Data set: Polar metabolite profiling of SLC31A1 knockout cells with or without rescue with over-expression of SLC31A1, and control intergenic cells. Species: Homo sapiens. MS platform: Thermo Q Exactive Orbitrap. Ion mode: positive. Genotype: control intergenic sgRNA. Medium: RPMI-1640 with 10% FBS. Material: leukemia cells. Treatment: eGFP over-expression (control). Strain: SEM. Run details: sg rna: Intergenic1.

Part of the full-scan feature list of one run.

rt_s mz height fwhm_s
680 143.118 3.1e5 58
680 341.096 2.2e5 14
680 364.065 1.8e5 11
681 303.047 5.2e5 16
681 136.067 1.7e5 30
683 177.050 1.0e6 11
683 144.102 8.0e5 56
683 994.308 2.0e5 35
685 199.032 1.0e6 11
685 134.045 6.9e5 13
685 137.059 3.7e5 56
685 621.945 2.5e5 22
685 482.997 2.0e5 30
685 829.422 1.9e5 53
685 711.934 1.9e5 19
685 150.998 1.8e5 16
686 362.119 2.0e6 11
686 621.319 1.7e6 43
686 161.128 1.2e6 51
686 621.194 1.1e6 42
686 993.507 6.8e5 40
686 621.068 6.3e5 21
686 631.170 5.1e5 10
686 621.820 5.0e5 22
686 287.087 4.9e5 11
686 408.161 3.3e5 13
686 247.056 2.4e5 16
686 158.045 2.4e5 19
686 269.077 1.8e5 10
686 78.881 1.8e5 45
686 78.880 1.6e5 47
686 88.039 1.5e5 13
688 710.508 1.6e6 37
688 621.444 1.4e6 50
688 993.907 5.5e5 35
688 375.115 5.3e5 11
688 431.102 4.5e5 11
688 994.108 4.1e5 27
688 434.106 3.2e5 13
688 427.095 3.0e5 13
688 436.192 2.8e5 13
688 829.256 2.5e5 35
688 78.897 1.7e5 48
689 709.649 1.7e6 39
689 621.570 1.4e6 26
691 621.695 7.7e5 40
691 993.105 2.1e5 43
693 484.277 1.2e6 18
693 404.025 6.3e5 14
693 181.008 5.1e5 34
693 829.092 4.4e5 18
693 268.104 4.4e5 178
693 710.935 3.1e5 37
693 831.754 2.0e5 8
693 356.967 1.9e5 31
693 274.975 1.7e5 24
694 827.755 1.4e6 39
694 993.707 7.8e5 35
694 993.306 6.9e5 24
694 712.077 4.4e5 34
694 217.129 4.2e5 50
694 161.079 2.2e5 39
694 229.045 1.9e5 18
694 122.081 1.5e5 56
696 711.076 2.0e5 37
696 313.064 1.7e5 11
696 712.151 1.7e5 16
697 238.056 6.5e5 11
697 137.046 1.6e5 87
697 262.139 1.5e5 10
697 132.077 1.5e5 29
697 136.056 1.5e5 48
699 290.146 5.3e5 11
699 712.363 4.1e5 40
701 160.076 1.9e6 42
701 260.040 5.2e5 19
701 304.161 1.6e5 11
704 89.107 4.6e5 34
704 177.102 3.9e5 42
704 832.087 1.5e5 27
705 146.165 2.4e6 24
705 191.139 4.7e5 21
705 129.138 3.6e5 26
705 261.121 2.0e5 31
707 205.155 5.1e5 11
707 343.085 3.5e5 13
707 127.061 2.6e5 113
707 712.506 2.4e5 43
707 467.997 2.0e5 13
707 831.089 2.0e5 61
707 118.079 1.7e5 55
707 340.081 1.6e5 11
707 706.655 1.6e5 31
709 344.109 5.5e5 13
710 746.098 2.0e5 31
712 333.043 2.0e5 11
714 238.038 6.7e5 10
714 144.987 3.7e5 13
714 252.071 2.4e5 13
714 234.061 2.2e5 18
714 274.067 2.1e5 11
714 186.040 2.0e5 24
714 273.253 1.9e5 189
714 208.081 1.8e5 13
714 261.022 1.8e5 10
714 216.050 1.6e5 13
715 268.066 6.5e5 13
715 224.998 2.0e5 13
717 248.076 7.2e5 11
717 278.087 4.2e5 13
717 454.097 2.7e5 10
717 184.181 2.5e5 446
717 308.090 2.3e5 13
717 635.142 1.9e5 13
717 307.076 1.7e5 11
718 619.167 1.8e6 11
718 277.103 1.3e6 13
718 238.055 5.3e5 14
718 259.092 4.2e5 14
718 616.163 3.8e5 13
718 289.066 2.6e5 16
718 158.986 2.2e5 14
718 280.066 2.2e5 14
718 590.090 2.1e5 14
718 82.014 2.0e5 14
718 252.159 1.8e5 151
718 310.087 1.8e5 10
718 205.046 1.6e5 11
718 230.066 1.5e5 18
718 623.318 1.5e5 31
720 123.040 2.5e6 16
720 164.067 1.6e6 16
720 195.025 1.2e6 11
720 322.077 7.2e5 14
720 217.045 5.3e5 13
720 228.975 3.7e5 13
720 141.051 3.6e5 18
720 236.051 3.0e5 11
720 270.002 2.0e5 11
720 165.067 1.8e5 14
722 156.990 4.0e5 14
722 124.041 2.6e5 18
722 254.175 2.3e5 197
722 686.972 2.0e5 11
722 338.342 1.6e5 35
722 225.123 1.6e5 231
723 239.139 1.8e6 239
723 228.196 1.6e6 448
723 245.077 1.1e6 14
723 708.954 1.6e5 11
725 263.087 2.3e6 14
725 249.071 7.0e5 14
725 830.508 1.5e5 10
726 524.955 7.1e5 14
726 261.072 2.7e5 13
728 523.972 1.6e6 14
728 528.926 3.7e5 15
728 564.998 2.5e5 13
728 569.954 2.4e5 15
730 444.031 1.3e6 18
730 155.081 3.3e5 42
730 185.092 1.8e5 52
731 284.197 7.0e5 164
731 528.941 2.7e5 16
734 341.003 2.9e5 18
734 142.938 2.3e5 11
736 142.123 2.7e5 454
736 310.008 2.0e5 15
738 297.057 2.3e5 15
739 185.128 2.9e5 27
739 322.993 2.4e5 16
739 215.016 2.2e5 13
739 256.030 1.6e5 13
739 320.061 1.5e5 15
741 369.249 1.7e6 24
741 364.203 7.3e5 16
741 830.423 1.6e5 11
744 505.960 2.4e6 15
744 343.234 3.3e5 23
746 546.988 5.9e5 15
746 522.988 5.0e5 15
746 527.941 4.3e5 15
747 606.084 2.5e5 13
751 147.113 1.6e5 16
752 191.139 2.2e5 21
752 91.050 1.7e5 21
754 115.087 1.6e6 16
756 328.075 5.5e5 13
756 306.093 5.4e5 11
756 70.065 3.4e5 24
759 112.050 1.1e6 44
759 170.092 3.7e5 113
762 189.134 4.0e5 19
762 988.411 1.5e5 49
764 283.957 1.6e5 28
765 129.139 1.3e6 24
765 112.112 5.3e5 29
765 243.157 4.3e5 23
765 424.102 3.8e5 11
765 261.121 3.2e5 45
765 464.941 2.5e5 23
765 988.765 2.2e5 24
765 245.233 1.7e5 29
765 203.223 1.7e5 21
767 218.186 1.3e6 28
767 243.965 8.2e5 26
767 234.077 6.2e5 44
767 341.003 2.0e5 16
767 275.208 1.5e5 18
769 255.097 1.8e5 39
769 259.939 1.7e5 28
770 284.991 3.0e5 28
770 130.086 2.7e5 39
770 988.823 2.2e5 23
777 175.144 4.8e5 20
777 988.588 2.7e5 20
777 988.647 2.6e5 23
778 200.103 2.2e5 31
778 988.528 2.1e5 21
778 361.038 1.6e5 10
783 567.947 3.5e5 16
783 988.706 2.4e5 47
786 563.978 1.7e6 16
786 545.965 1.2e6 16
786 586.994 9.1e5 15
786 585.960 3.3e5 16
786 581.005 1.8e5 16
786 405.009 1.6e5 15
788 562.994 3.7e5 16
788 250.038 2.6e5 11
788 212.164 2.4e5 449
791 152.057 5.9e5 39
793 162.961 2.1e5 24
795 184.943 2.0e5 28
804 216.632 3.5e5 23
804 988.471 1.6e5 8
806 714.894 4.6e5 39
808 176.092 2.0e5 34
813 129.138 1.4e6 39
813 714.560 6.4e5 42
813 988.705 2.0e5 15
814 779.611 4.8e5 34
814 779.337 3.3e5 28
814 857.570 2.1e5 47
816 714.977 3.1e5 42
816 131.090 2.7e5 21
817 204.171 3.0e5 39
817 857.471 2.5e5 13
817 128.071 1.7e5 78
821 154.123 6.7e5 19
821 84.081 4.0e5 19
821 136.100 3.6e5 18
821 90.095 3.6e5 18
821 129.102 3.1e5 21
821 154.130 1.6e5 19
821 715.144 1.6e5 23
821 779.974 1.6e5 15
822 779.519 5.3e5 46
822 715.061 2.2e5 29
822 385.073 2.2e5 13
822 250.051 2.0e5 16
822 988.764 1.5e5 11
824 304.066 2.5e6 13
824 665.129 1.3e6 10
824 276.071 7.9e5 11
824 714.810 6.7e5 42
824 258.061 4.2e5 13
824 194.045 3.9e5 13
824 425.140 3.2e5 10
824 453.171 2.6e5 10
824 382.015 1.5e5 16
825 366.041 9.9e5 15
825 714.726 8.1e5 39
825 714.643 7.3e5 37
825 286.055 6.4e5 15
825 555.147 4.2e5 10
825 212.055 3.9e5 13
825 714.393 2.8e5 28
825 198.112 2.1e5 445
825 322.057 1.9e5 8
825 687.111 1.9e5 8
825 422.036 1.8e5 13
825 407.055 1.7e5 15
825 952.633 1.6e5 15
827 104.070 2.0e6 11
827 388.022 3.3e5 18
827 290.269 2.7e5 454
827 779.884 2.5e5 36
832 779.701 4.1e5 50
832 145.170 2.4e5 271
834 779.246 1.9e5 8
834 857.270 1.8e5 6
835 87.092 1.5e6 235
837 129.138 1.4e6 10
837 128.953 6.1e5 21
837 70.065 5.2e5 10
837 714.476 4.7e5 24
838 113.071 3.2e5 41
840 175.108 8.8e5 10
840 175.136 1.9e5 11
840 857.169 1.7e5 41
842 175.182 5.3e5 8
842 175.106 2.8e5 11
842 185.117 2.4e5 18
842 175.100 2.0e5 13
843 70.065 7.0e5 6
843 779.428 5.5e5 21
843 857.370 3.4e5 19
845 175.127 2.3e6 23
845 175.125 2.0e6 21
845 175.110 1.9e6 16
845 175.129 1.1e6 19
845 197.101 1.0e6 18
845 175.180 6.3e5 23
845 779.337 4.3e5 8
845 175.092 3.3e5 13
845 117.139 3.1e5 328
845 131.129 1.8e5 21
847 116.070 2.4e6 18
847 184.130 9.0e5 24
847 219.083 4.7e5 18
847 253.096 4.5e5 24
847 100.112 4.1e5 462
847 185.134 3.8e5 24
847 114.102 2.8e5 26
847 193.133 2.4e5 437
847 174.149 1.9e5 446
848 157.108 5.2e5 21
848 175.131 5.2e5 21
850 175.111 2.2e6 16
850 129.138 1.6e6 18
850 70.065 8.0e5 16
850 138.105 5.9e5 16
850 185.118 4.5e5 16
850 219.108 3.6e5 16
850 174.088 2.8e5 28
850 386.207 2.4e5 19
850 75.076 1.8e5 21
850 238.115 1.7e5 21
850 428.250 1.6e5 18
851 175.059 4.0e5 19
851 167.104 3.9e5 23
851 122.084 3.1e5 28
851 131.081 3.0e5 57
851 177.119 2.5e5 23
851 175.096 2.3e5 19
851 175.138 1.8e5 18
853 152.047 6.2e5 216
853 187.225 3.8e5 214
853 779.792 3.2e5 10
853 207.109 2.9e5 18
853 248.197 1.9e5 96
853 178.122 1.9e5 209
853 131.162 1.6e5 443
853 116.082 1.5e5 37
855 185.136 4.8e5 24
855 112.087 3.9e5 54
855 187.131 2.9e5 24
855 175.093 1.8e5 15
858 116.071 1.4e6 15
858 185.119 3.3e5 23
858 128.082 1.6e5 126
863 104.070 1.4e6 23
863 145.108 2.0e5 37
866 136.103 4.4e5 41
868 146.092 1.7e5 49
872 252.163 2.3e5 21
874 189.134 1.8e6 21
884 104.071 1.7e6 34
887 89.107 1.8e6 106
887 714.728 2.4e5 23
926 257.933 8.8e5 21
928 143.154 5.0e5 203
928 262.888 2.3e5 21
928 284.870 2.1e5 25
935 104.071 1.7e6 144
941 98.096 2.0e5 222
943 172.133 2.2e6 453
943 88.076 1.6e6 206
943 141.138 4.0e5 389
943 217.191 2.1e5 323
944 168.138 6.7e5 457
944 202.180 4.6e5 461
949 173.136 2.3e5 443
956 177.087 5.0e5 36
956 128.107 3.6e5 451
957 117.066 9.1e5 59
957 99.055 2.5e5 64
962 159.076 2.3e5 38
962 140.082 2.0e5 43
980 414.006 3.4e5 457
993 173.117 2.1e5 193
993 112.095 1.6e5 177
995 147.076 2.9e5 41
997 351.937 1.6e5 111
1003 109.101 3.7e5 449
1010 156.102 1.8e5 448
1013 154.044 2.3e5 206
1016 163.071 2.3e5 31
1016 322.910 1.7e5 201
